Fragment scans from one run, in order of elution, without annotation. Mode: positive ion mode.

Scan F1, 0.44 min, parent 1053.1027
922.0089  100.0,
923.0090  22.9,
132.1010  17.2,
190.0094  11.1,
138.0884  5.2,
235.0535  5.0,
306.0502  4.2,
174.9991  4.0,
220.0314  4.0

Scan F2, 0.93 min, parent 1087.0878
922.0070  100.0,
166.0860  21.8,
923.0100  13.9,
120.0783  8.0,
924.0045  5.9,
306.0550  5.5,
292.0562  5.1,
167.0867  4.7,
114.8905  4.0,
290.0839  4.0,
112.8920  3.8,
922.2106  3.4,
291.0601  3.3

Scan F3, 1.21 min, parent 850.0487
807.9945  100.0,
402.9745  13.9,
516.0632  12.2,
520.8973  12.0,
227.0676  11.8,
595.0261  11.8,
211.1428  11.4,
427.8517  11.2,
341.0984  11.0,
209.0883  10.8,
470.0862  10.8,
216.9885  10.6,
320.1088  10.6,
393.0520  10.6,
229.1602  10.4,
490.2439  10.4,
439.0963  10.1,
443.1418  9.9

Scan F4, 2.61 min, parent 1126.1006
205.0965  100.0,
188.0709  49.5,
922.0139  27.8,
206.0976  26.3,
187.9662  13.3,
227.0809  12.8,
188.1162  11.8,
189.0705  11.6,
187.8927  11.4,
923.0129  10.7,
712.9608  10.5,
339.0679  9.6,
945.0380  9.6,
144.0770  9.2,
169.0625  9.2,
833.8348  9.2,
146.0594  8.8,
194.9829  8.8

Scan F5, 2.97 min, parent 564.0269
155.0798  100.0,
127.0870  60.0,
517.2642  55.5,
499.2639  48.9,
482.2357  44.2,
431.2465  35.1,
337.1536  34.0,
110.0680  33.4,
129.0975  31.8,
185.0955  29.6,
242.1125  27.9,
171.0753  27.3,
128.0855  26.5,
156.0877  26.5,
432.7587  26.5,
145.0903  24.0,
187.1392  23.5,
299.1301  23.2

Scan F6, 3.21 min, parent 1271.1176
350.1168  100.0,
351.1208  22.0,
106.0611  16.1,
1268.8531  14.5,
922.0052  12.9,
790.2495  12.5,
582.2844  12.3,
1181.3877  12.0,
686.2884  11.1,
594.3379  10.7,
1210.9290  10.7,
656.2898  10.3,
789.4394  10.2,
192.0406  10.0,
366.1438  9.8,
433.2718  9.8,
666.3756  9.4,
167.0806  9.3

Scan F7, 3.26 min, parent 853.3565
407.1909  100.0,
807.9938  23.8,
408.1971  19.7,
155.0800  19.5,
850.4232  18.9,
809.0071  16.4,
271.1721  16.0,
468.4025  14.8,
310.1369  14.2,
486.2031  14.0,
262.1580  13.8,
645.3159  13.8,
330.1084  13.5,
482.2881  13.3,
499.1616  13.3,
242.1265  13.1,
776.4351  13.1,
246.1499  12.9

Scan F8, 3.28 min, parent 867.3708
508.2401  100.0,
509.2425  29.1,
867.3755  25.0,
616.2556  18.5,
228.1352  18.1,
250.1346  16.5,
553.2702  14.4,
98.0243  13.8,
766.7006  13.8,
368.6657  13.1,
637.2837  12.9,
354.0502  12.7,
598.2988  11.5,
864.3177  11.5,
522.2866  11.1,
276.1144  10.9,
203.2232  10.8,
456.1494  10.6

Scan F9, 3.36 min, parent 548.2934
187.1423  100.0,
215.1378  27.0,
86.0925  18.4,
330.1662  18.3,
316.1541  17.6,
188.1442  16.5,
219.1356  13.5,
169.1359  13.0,
201.1230  12.2,
136.0710  12.1,
84.0463  11.2,
175.0717  11.1,
302.0958  10.5,
199.1730  10.1,
143.1166  9.9,
482.2293  9.7,
334.1612  9.5,
127.0844  9.1

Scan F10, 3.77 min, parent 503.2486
229.1558  100.0,
120.0773  33.8,
129.1011  33.5,
230.1592  29.9,
300.1884  27.3,
86.0943  21.7,
136.0760  20.1,
284.1892  20.1,
110.0762  19.1,
213.0883  18.6,
187.1385  18.0,
101.0687  17.0,
318.1470  16.7,
227.0886  16.5,
279.1293  16.5,
280.1422  16.5,
319.1422  16.5,
320.1443  16.5

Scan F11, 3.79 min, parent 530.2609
302.1501  100.0,
303.1518  34.2,
205.0949  25.7,
201.1265  23.4,
211.1110  18.8,
197.1259  17.9,
229.1572  15.5,
300.1554  14.6,
131.1202  12.8,
171.1159  12.3,
188.0723  12.2,
283.1814  11.8,
346.2094  11.7,
155.0216  11.5,
155.0909  11.3,
159.0947  11.3,
185.1342  11.3,
215.1408  11.3

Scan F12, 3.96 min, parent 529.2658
300.1551  100.0,
203.1020  50.7,
383.1639  27.4,
503.2271  24.3,
301.1562  24.0,
229.1601  22.9,
185.1606  17.6,
332.1230  17.6,
286.1797  17.4,
368.9632  17.4,
498.2469  17.4,
507.1606  17.4,
487.2509  16.7,
130.0615  16.4,
205.1186  16.4,
395.1868  16.4,
143.1180  15.7,
527.2589  15.7

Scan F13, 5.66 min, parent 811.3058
425.1381  100.0,
426.1398  24.1,
427.1360  10.4,
426.1898  4.5,
409.1649  4.5,
304.9915  4.4,
208.0090  4.3,
416.2907  4.2,
427.1757  4.1,
423.1469  4.0,
291.1581  4.0,
604.9738  3.9,
286.9775  3.8,
486.2908  3.8,
213.0913  3.6,
217.0882  3.6,
355.1583  3.6,
412.7050  3.6

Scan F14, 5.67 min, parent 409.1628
409.1618  100.0,
172.0351  12.1,
202.1113  8.4,
217.2141  8.0,
295.1435  8.0,
180.1403  7.8,
84.0792  7.7,
255.0329  7.7,
130.1183  7.5,
309.2169  7.5,
353.1456  7.5,
371.7407  7.5,
227.1365  7.3,
120.0838  7.0,
121.1054  7.0,
170.1081  7.0,
135.1177  6.9,
203.9918  6.9

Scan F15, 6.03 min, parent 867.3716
453.1661  100.0,
454.1710  21.4,
437.1946  11.6,
455.1637  9.6,
342.0168  5.0,
369.7006  4.5,
457.1730  4.3,
450.1279  4.3,
489.1485  4.2,
680.8932  4.2,
449.2933  4.1,
541.1661  4.1,
453.2545  4.1,
637.2615  4.0,
415.2124  3.9,
409.1628  3.9,
687.1371  3.7,
605.5473  3.6

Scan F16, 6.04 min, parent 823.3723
437.1935  100.0,
438.1975  26.2,
388.9875  10.9,
186.0767  10.7,
296.9597  9.8,
206.9495  9.2,
380.6932  9.2,
522.9453  9.2,
211.0763  9.1,
252.0007  9.1,
398.1126  9.1,
272.8637  8.9,
119.0838  8.5,
446.0338  8.5,
373.0986  8.0,
409.1668  7.9,
506.3284  7.9,
415.2002  7.7

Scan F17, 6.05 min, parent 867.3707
453.1680  100.0,
454.1702  31.1,
455.1667  16.2,
437.1901  6.6,
245.0876  2.9,
437.2737  2.9,
456.1691  2.8,
453.2734  2.6,
181.0592  2.5,
758.0560  2.5,
402.8665  2.5,
390.9543  2.3,
452.0955  2.3,
245.1405  2.2,
605.5462  2.2,
452.1885  2.1,
184.0782  2.1,
437.3735  2.1

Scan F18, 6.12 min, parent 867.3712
453.1678  100.0,
454.1700  25.2,
455.1674  12.3,
456.1694  2.9

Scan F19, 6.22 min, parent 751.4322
437.1938  100.0,
438.1968  38.3,
184.0729  15.5,
711.9453  14.2,
606.5443  13.6,
438.2720  10.2,
403.2816  9.9,
381.3414  9.7,
119.0839  9.6,
288.8191  9.6,
363.2318  9.6,
471.1816  9.1,
617.3674  9.1,
361.2719  8.8,
356.8423  8.4,
490.1912  8.1,
339.2873  7.9,
358.4137  7.9

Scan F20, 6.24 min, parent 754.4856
437.1929  100.0,
438.1965  32.1,
184.0708  14.6,
737.5090  10.5,
151.1674  9.7,
439.1954  9.2,
553.0737  9.2,
193.1495  9.1,
136.0714  8.6,
528.2729  8.0,
394.1207  7.9,
711.9625  7.9,
340.2875  7.5,
342.7966  7.5,
468.8691  7.4,
264.2800  7.2,
376.9134  7.2,
452.7593  7.2

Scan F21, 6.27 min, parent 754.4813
437.1977  100.0,
184.0712  33.2,
438.2027  28.0,
286.1193  18.6,
248.1656  17.0,
585.2425  15.5,
507.1696  13.6,
394.2469  13.4,
413.2623  13.4,
360.6826  13.0,
521.1376  13.0,
527.7338  13.0,
361.3398  12.5,
380.0148  12.3,
420.9147  11.8,
598.2693  11.8,
583.0997  11.6,
612.9791  11.6

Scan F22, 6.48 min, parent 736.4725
437.1937  100.0,
184.0733  46.3,
438.2017  17.7,
322.2662  13.9,
451.2039  10.0,
438.9628  9.5,
293.0775  9.4,
110.0699  9.2,
437.2585  9.2,
337.2433  9.1,
498.9349  8.9,
542.3135  8.9,
388.2077  8.8,
399.9669  8.8,
435.1686  8.8,
604.2304  8.8,
434.9654  8.6,
514.2448  8.3

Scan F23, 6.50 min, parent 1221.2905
282.2783  100.0,
300.2900  59.2,
283.2886  26.2,
301.2888  16.1,
322.2695  11.1,
176.9078  10.9,
723.2030  10.9,
132.1007  10.2,
211.2047  10.1,
921.9952  10.1,
119.0838  9.9,
752.5815  9.9,
967.7386  9.7,
409.2311  9.4,
104.1048  9.2,
281.9350  9.2,
588.4013  9.2,
461.1983  9.0

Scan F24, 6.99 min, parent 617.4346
341.3040  100.0,
133.0824  39.1,
342.3148  27.5,
366.1356  21.1,
155.0909  19.7,
341.3517  19.0,
185.9194  18.2,
564.0953  18.0,
288.1099  16.8,
243.1549  16.6,
155.0092  16.3,
309.1841  16.3,
123.1198  16.1,
239.1366  15.2,
481.2670  15.2,
484.3069  14.7,
262.1096  14.5,
360.9847  13.5

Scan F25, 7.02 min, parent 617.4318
341.3063  100.0,
264.2672  20.2,
342.3081  19.6,
105.0379  15.7,
410.2292  14.1,
494.9823  13.7,
489.1882  13.5,
228.1292  12.9,
177.1099  12.7,
144.0792  12.5,
210.1186  12.3,
184.0809  11.9,
346.1392  11.7,
339.3788  11.5,
285.2726  11.2,
338.1933  11.2,
301.2157  11.0,
263.1502  10.8

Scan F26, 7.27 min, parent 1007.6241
341.3038  100.0,
184.0716  25.0,
342.3025  23.6,
482.3288  21.8,
483.3296  19.8,
104.1089  17.7,
504.3106  15.7,
343.3011  15.2,
364.1871  13.4,
482.4148  13.4,
140.0632  13.2,
341.3739  13.0,
690.2570  13.0,
168.8066  12.7,
227.0197  12.7,
456.1580  12.5,
176.8763  12.0,
414.2775  12.0

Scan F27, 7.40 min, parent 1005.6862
524.3708  100.0,
525.3732  36.9,
184.0730  10.8,
526.3770  10.0,
104.1077  5.1,
546.3511  5.0,
482.3214  3.8,
506.3595  3.2,
546.3950  3.2,
525.4713  3.1,
400.1380  2.8,
527.3732  2.7,
548.3629  2.6,
186.0767  2.5,
341.3086  2.5,
484.3157  2.5,
526.2909  2.5,
482.3797  2.4

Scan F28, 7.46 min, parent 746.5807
184.0718  100.0,
605.5479  29.8,
606.5563  11.9,
547.3486  11.8,
607.5773  8.0,
265.2580  7.7,
185.0755  7.5,
267.2645  7.5,
546.3616  6.8,
603.5321  6.8,
601.5176  6.2,
110.1095  6.1,
165.1614  6.1,
89.0596  5.9,
121.0966  5.2,
582.9170  5.2,
138.0518  5.1,
144.1459  4.9

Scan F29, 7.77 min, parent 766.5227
184.0728  100.0,
507.4037  52.7,
589.4784  36.1,
508.4043  31.8,
607.4863  24.1,
454.2850  21.1,
592.5309  19.6,
474.2626  18.7,
590.4981  15.9,
185.0762  15.7,
352.2493  15.5,
627.5327  15.5,
79.0509  15.3,
295.2730  14.6,
368.3485  14.6,
509.4169  14.6,
264.2636  14.4,
526.3324  14.4

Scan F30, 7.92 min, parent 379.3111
379.3104  100.0,
182.0827  15.2,
183.0847  8.3,
184.0734  5.0,
231.0567  3.5,
196.0984  3.4,
308.0677  3.4,
237.1395  3.3,
265.1790  3.1,
308.3329  3.1,
205.9611  2.9,
337.2688  2.9,
264.2683  2.8,
207.8941  2.8,
183.0573  2.7,
250.0859  2.6,
182.0072  2.6,
195.0949  2.6

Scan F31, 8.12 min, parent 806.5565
184.0732  100.0,
806.5621  12.1,
185.0745  9.5,
804.6755  6.4,
146.9798  6.0,
666.4898  4.4,
745.4766  4.2,
804.5189  4.1,
659.4658  3.9,
146.0088  3.8,
184.1132  3.8,
393.3002  3.6,
606.5463  3.6,
632.5056  3.6,
89.0577  3.6,
467.3446  3.6,
625.5216  3.6,
652.4350  3.6

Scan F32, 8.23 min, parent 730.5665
184.0727  100.0,
340.2944  19.2,
339.2897  16.6,
185.0756  14.1,
392.3007  13.9,
591.5239  13.2,
589.5526  12.8,
307.3004  11.4,
545.4977  11.4,
668.5159  9.6,
331.1236  9.1,
591.5554  8.6,
327.2968  8.5,
175.0407  8.4,
183.2078  8.0,
591.5427  7.8,
205.1117  7.6,
124.9974  7.3

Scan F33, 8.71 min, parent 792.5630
184.0729  100.0,
605.5491  27.6,
606.5528  13.2,
185.0740  12.5,
789.6129  7.0,
651.5281  4.7,
788.6089  4.0,
607.5527  3.6,
603.5345  3.6,
790.5461  3.5,
352.2843  3.4,
135.1152  3.2,
354.3004  3.1,
95.0843  2.7,
611.5379  2.7,
792.5665  2.5,
186.0810  2.4,
187.0797  2.4

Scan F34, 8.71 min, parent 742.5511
184.0730  100.0,
605.5510  39.8,
683.4882  15.2,
601.5143  11.2,
146.9793  10.2,
603.5320  9.4,
149.8625  7.7,
602.5344  6.9,
604.5356  6.7,
164.0078  6.0,
247.2423  5.9,
606.5515  5.3,
508.3649  4.9,
577.5203  4.8,
600.5110  4.8,
264.2667  4.5,
339.2978  4.4,
337.2977  4.4

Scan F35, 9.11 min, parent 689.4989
184.0715  100.0,
689.4942  40.5,
687.4802  14.9,
686.4761  11.9,
186.0821  10.1,
142.0794  9.8,
631.2191  9.8,
440.3466  9.2,
145.0447  9.1,
624.6240  8.6,
183.2107  8.5,
191.1050  8.5,
337.1959  8.5,
549.4905  8.3,
305.0989  8.2,
687.5953  8.2,
528.2728  8.1,
547.4658  8.1

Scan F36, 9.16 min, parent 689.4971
184.0732  100.0,
689.4893  43.4,
686.4475  28.4,
185.0801  25.8,
687.4692  22.2,
94.8733  21.5,
127.0728  18.9,
109.0981  18.1,
249.1686  17.7,
192.0652  17.2,
687.6788  17.2,
145.1093  16.7,
205.1090  16.5,
184.2346  16.0,
278.2190  16.0,
549.5068  16.0,
591.3801  16.0,
144.0672  15.7

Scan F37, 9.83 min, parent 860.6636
184.0723  100.0,
221.1396  68.9,
177.1107  54.7,
262.2558  40.5,
185.0745  38.2,
89.0569  34.5,
860.6639  32.5,
518.4901  31.3,
579.5237  30.5,
725.5711  29.3,
519.4883  25.6,
675.6207  23.6,
666.4916  22.8,
605.5517  22.2,
468.3394  21.7,
603.5299  21.4,
386.3708  21.1,
858.5784  20.2

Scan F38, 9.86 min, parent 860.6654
184.0725  100.0,
725.5623  21.4,
177.1110  18.9,
104.1129  16.8,
131.0700  16.5,
603.5266  15.0,
519.4983  14.6,
518.4921  14.1,
262.2543  13.1,
680.5453  12.8,
134.0867  12.1,
135.1153  12.1,
81.0733  11.9,
117.0899  11.9,
283.9961  11.4,
292.3055  11.2,
667.4683  11.1,
698.6661  11.1

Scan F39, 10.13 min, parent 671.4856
671.4841  100.0,
86.0962  18.3,
335.2154  15.2,
155.1404  14.7,
149.1335  13.7,
191.1435  13.5,
149.1020  13.0,
179.0746  12.4,
184.0728  12.4,
126.0519  12.0,
189.1015  12.0,
324.2870  11.8,
460.3707  11.8,
467.2459  11.6,
295.2665  11.4,
265.2698  11.2,
304.8317  11.2,
399.2319  11.2

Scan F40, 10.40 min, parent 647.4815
647.4828  100.0,
109.1022  15.6,
335.2232  12.9,
195.1020  9.6,
236.9406  9.6,
105.0684  9.1,
537.3769  8.4,
645.5734  8.4,
121.0244  8.3,
475.3511  8.2,
557.3790  8.1,
322.2996  7.8,
490.3756  7.8,
95.0845  7.7,
148.1229  7.7,
123.1131  7.3,
169.1165  7.3,
139.1400  7.2

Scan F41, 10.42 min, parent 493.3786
405.3262  100.0,
433.3227  81.9,
451.3300  48.5,
406.3308  41.2,
434.3274  31.9,
365.1695  24.0,
253.0395  16.8,
452.3333  13.5,
493.3755  11.8,
309.1051  11.3,
421.2276  10.4,
310.1061  8.3,
454.3304  8.2,
237.1426  7.7,
380.7552  7.6,
407.3358  7.2,
368.7342  6.9,
241.1296  6.5

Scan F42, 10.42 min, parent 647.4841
647.4849  100.0,
645.4736  26.0,
335.2216  9.2,
129.0817  8.7,
156.1125  8.3,
264.2670  8.3,
505.3582  8.3,
587.3940  7.8,
279.2478  7.7,
235.1296  7.6,
149.0933  7.2,
199.2471  7.2,
391.2405  7.2,
201.1709  7.1,
478.3322  7.1,
77.0367  6.9,
257.2502  6.9,
273.1790  6.9

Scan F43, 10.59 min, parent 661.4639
661.4643  100.0,
405.2241  19.7,
489.3556  19.0,
155.1055  15.1,
406.2248  11.4,
124.0854  11.2,
467.3660  10.9,
110.1051  9.8,
177.0901  8.0,
278.2784  8.0,
293.2167  7.8,
658.4973  7.8,
189.0711  7.6,
221.2223  7.6,
264.2699  7.5,
383.2380  7.2,
278.1656  7.1,
490.4236  7.0

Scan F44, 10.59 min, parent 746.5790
184.0733  100.0,
605.5512  37.8,
606.5524  27.0,
603.5294  15.6,
604.5391  11.6,
185.0758  9.5,
189.0711  9.2,
337.2708  8.4,
308.2995  7.4,
339.2793  7.4,
743.6130  7.3,
135.1158  6.8,
334.2525  6.0,
239.2408  5.8,
97.0987  5.7,
648.4797  5.7,
149.1284  5.5,
309.7094  5.5

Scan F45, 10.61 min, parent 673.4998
673.5022  100.0,
335.2204  13.6,
119.0824  11.0,
671.4855  8.1,
339.2911  6.2,
193.0525  5.8,
533.3826  5.8,
534.3848  5.1,
467.4385  4.7,
261.2105  4.5,
150.1376  4.5,
264.2704  4.5,
316.2964  4.5,
86.1071  4.2,
351.2577  4.2,
655.4353  4.1,
284.2658  4.0,
587.3788  4.0

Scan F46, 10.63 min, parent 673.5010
673.5024  100.0,
671.4905  29.3,
119.0830  19.2,
391.2454  15.3,
339.2880  7.2,
221.1102  6.8,
335.2212  6.8,
263.1630  6.6,
200.1741  6.5,
573.4105  6.5,
120.0865  6.3,
585.5519  6.3,
533.3856  6.1,
132.1007  5.9,
153.1314  5.9,
109.1064  5.7,
468.3894  5.6,
239.2288  5.5

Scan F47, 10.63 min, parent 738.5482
738.5507  100.0,
164.0072  19.1,
184.0725  18.7,
313.2761  14.1,
736.5014  10.6,
576.5149  10.5,
146.9832  9.0,
735.6456  8.5,
124.0745  8.1,
162.9590  7.4,
341.3112  7.4,
585.6898  7.4,
699.9362  7.4,
185.1288  7.2,
464.3456  7.1,
535.5070  6.9,
575.4400  6.8,
671.4855  6.8

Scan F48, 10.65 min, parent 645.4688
645.4686  100.0,
507.4196  38.0,
389.2249  29.3,
333.2005  27.1,
313.2755  18.8,
335.2180  18.0,
642.6109  15.4,
643.6130  14.6,
221.1306  14.1,
167.1034  13.9,
302.7420  13.7,
611.2961  12.9,
489.4203  12.7,
47.0699  12.3,
223.1304  12.3,
295.2202  12.3,
343.1568  12.1,
178.1206  11.9

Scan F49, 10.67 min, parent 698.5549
184.0719  100.0,
695.6252  35.8,
264.2698  21.0,
518.4837  16.6,
124.1142  15.7,
279.2906  15.5,
342.2736  15.5,
656.4391  15.0,
259.1536  14.8,
233.1734  14.4,
265.2661  14.4,
200.1316  14.2,
467.4256  13.9,
695.6849  13.9,
493.3906  13.5,
329.1731  12.8,
475.2974  12.6,
335.2490  12.4

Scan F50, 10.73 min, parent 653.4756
653.4699  100.0,
373.2351  23.9,
650.5500  19.1,
317.2100  18.9,
89.0595  17.2,
374.2624  16.0,
130.0546  15.1,
264.2603  15.1,
265.2726  15.1,
143.0785  14.8,
281.3008  14.6,
307.8023  14.1,
381.9970  14.1,
650.5339  14.1,
162.0441  13.9,
353.2982  13.6,
173.1313  13.2,
417.9341  13.2

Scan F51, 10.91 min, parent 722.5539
722.5535  100.0,
184.0715  35.7,
542.4926  30.1,
666.4824  21.5,
605.5503  20.8,
543.4926  16.4,
606.5646  15.9,
185.0774  14.6,
625.5336  13.1,
429.3373  11.5,
146.9838  11.2,
520.5092  10.9,
661.4404  10.9,
719.5479  10.6,
667.4904  10.0,
349.2267  9.6,
651.7447  9.2,
133.0850  8.9

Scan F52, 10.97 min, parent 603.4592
603.4572  100.0,
601.5190  34.4,
123.1152  18.6,
128.0807  12.7,
282.1850  12.2,
336.2762  11.4,
512.3661  11.4,
444.3805  11.2,
554.0035  10.9,
558.4949  10.9,
205.1031  10.7,
264.2764  10.7,
589.4715  10.7,
119.0836  10.5,
324.2793  10.5,
195.1156  10.3,
319.2247  10.3,
483.5234  10.3

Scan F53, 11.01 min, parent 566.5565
264.2687  100.0,
282.2796  55.2,
265.2732  35.6,
310.3116  32.4,
327.3422  24.5,
252.2692  19.0,
283.2826  15.7,
311.3150  11.5,
564.5205  11.2,
328.3514  10.2,
248.2467  9.7,
549.5631  9.4,
254.2585  9.1,
299.3122  9.1,
221.2194  8.6,
222.7447  8.5,
418.4180  8.5,
392.3109  8.4

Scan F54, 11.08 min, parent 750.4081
709.3824  100.0,
184.0727  57.2,
710.3847  52.9,
711.3784  47.0,
146.9785  18.2,
606.5510  16.5,
712.3839  16.3,
709.5016  12.4,
713.3893  12.4,
748.5161  11.8,
195.0994  11.5,
217.1117  11.5,
283.2603  11.5,
123.1137  11.4,
146.0041  11.2,
111.1153  10.9,
609.5247  10.9,
164.0041  10.4

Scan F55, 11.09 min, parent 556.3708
554.5677  100.0,
322.3464  72.4,
205.1064  69.1,
535.0706  66.0,
341.3226  64.9,
459.2414  62.7,
535.5490  60.6,
327.1933  59.6,
538.4741  59.6,
87.0470  58.5,
203.1553  58.5,
254.1196  58.5,
268.0031  57.5,
237.1429  56.4,
458.4031  55.3,
198.1600  54.2,
266.2422  54.2,
512.3674  53.2

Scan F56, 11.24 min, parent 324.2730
324.2711  100.0,
112.0206  14.5,
99.0124  13.4,
123.8355  8.3,
188.1268  7.4,
238.1631  7.2,
113.0253  7.0,
322.7245  7.0,
91.0517  6.6,
126.0374  6.4,
265.1403  6.4,
189.1589  6.3,
252.1743  6.3,
249.2280  6.0,
268.1168  5.8,
161.0841  5.7,
99.0326  5.3,
266.1933  5.3

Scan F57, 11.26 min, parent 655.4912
655.4937  100.0,
472.3041  5.2,
561.3934  5.0,
117.0900  5.0,
320.2297  4.7,
341.2196  4.7,
579.2231  4.7,
191.1765  4.7,
120.0925  4.6,
450.1196  4.6,
519.2401  4.6,
375.2436  4.5,
233.2376  4.4,
382.3746  4.4,
581.3109  4.4,
199.1293  4.3,
324.2835  4.2,
226.9478  4.1

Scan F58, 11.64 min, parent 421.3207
421.3215  100.0,
224.1056  19.1,
162.0492  17.3,
223.0860  15.6,
280.1253  15.6,
216.9736  14.7,
166.9724  14.5,
124.0478  13.4,
403.3126  13.2,
261.1416  12.9,
192.9118  12.3,
334.2309  11.8,
124.0832  11.4,
135.1152  11.2,
182.0849  11.2,
141.0835  11.0,
203.0416  11.0,
221.0598  11.0

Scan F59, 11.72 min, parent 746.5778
184.0722  100.0,
605.5476  69.9,
743.5664  27.2,
709.3695  25.3,
264.2725  24.5,
601.5110  18.9,
604.5355  17.6,
606.5463  17.2,
227.9787  16.4,
309.3038  15.6,
455.1345  15.4,
205.1060  14.9,
398.3143  14.9,
204.0114  14.3,
221.1456  14.3,
387.2927  13.7,
187.0946  13.3,
203.1293  12.2

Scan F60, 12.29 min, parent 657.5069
657.5053  100.0,
317.2102  13.6,
276.2327  11.8,
352.8349  11.0,
545.3767  11.0,
149.1308  10.1,
515.3354  10.1,
131.0289  9.6,
311.2925  9.6,
148.1202  9.5,
227.2409  9.5,
90.9738  9.3,
226.9542  8.5,
342.3507  8.5,
320.2255  8.4,
361.0142  8.2,
587.4701  8.2,
196.8604  8.1

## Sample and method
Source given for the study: Homo sapiens
Acquired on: maXis
Preparation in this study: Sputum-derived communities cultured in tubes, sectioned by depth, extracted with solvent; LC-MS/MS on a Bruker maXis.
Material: sputum culture section
Treatment: tobramycin
Data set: 3D WinCF Tubes
